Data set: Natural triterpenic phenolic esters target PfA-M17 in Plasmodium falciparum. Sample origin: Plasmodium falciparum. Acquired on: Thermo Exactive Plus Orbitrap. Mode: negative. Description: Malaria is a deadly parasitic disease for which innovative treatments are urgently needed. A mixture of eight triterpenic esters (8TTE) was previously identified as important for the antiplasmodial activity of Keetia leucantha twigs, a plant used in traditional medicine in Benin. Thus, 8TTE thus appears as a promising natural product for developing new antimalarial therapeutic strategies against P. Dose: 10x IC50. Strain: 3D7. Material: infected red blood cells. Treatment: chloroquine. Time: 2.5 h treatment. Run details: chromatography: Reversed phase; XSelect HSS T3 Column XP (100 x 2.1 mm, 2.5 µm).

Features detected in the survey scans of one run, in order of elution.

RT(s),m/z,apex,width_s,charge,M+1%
1300,459.334,5.9e5,6,1,28
1301,468.379,1.4e6,7,1,27
1301,324.253,2.6e6,5,1,20
1301,526.457,2.4e6,13,1,30
1301,442.363,7.1e5,6,1,27
1301,408.358,5.7e5,7,1,26
1301,269.247,5.6e5,8,1,18
1301,444.334,4.1e5,6,-,-
1301,578.488,3.5e5,15,1,33
1302,378.336,2.1e6,7,1,25
1302,334.237,1.7e6,5,1,22
1302,417.331,1.3e6,6,1,24
1302,427.316,6.0e5,12,1,24
1302,414.312,4.6e5,7,-,-
1302,357.311,3.3e6,6,1,22
1303,747.515,9.3e5,47,1,43
1303,385.342,2.0e6,6,1,25
1304,365.279,4.8e5,6,1,21
1305,359.290,2.7e6,17,1,20
1305,299.269,1.7e6,15,1,19
1305,382.295,9.5e5,7,1,23
1305,385.306,1.1e6,6,1,24
1305,426.332,5.5e5,7,1,24
1305,422.337,3.8e5,8,1,29
1306,343.295,5.3e5,6,1,21
1306,354.264,7.7e5,6,1,21
1307,521.394,1.6e6,6,1,32
1307,484.374,1.0e6,7,1,25
1307,537.389,4.8e5,9,1,30
1307,368.290,4.3e5,5,1,19
1308,397.342,9.3e5,7,1,28
1309,434.289,4.6e5,7,-,-
1309,485.394,3.3e5,7,-,-
1309,469.399,1.1e6,5,1,31
1309,528.472,8.6e5,7,1,32
1309,386.290,5.4e5,6,1,23
1310,406.342,1.0e6,9,1,25
1310,374.290,3.2e5,5,-,-
1311,485.358,2.3e6,6,1,28
1311,455.347,1.1e6,8,1,25
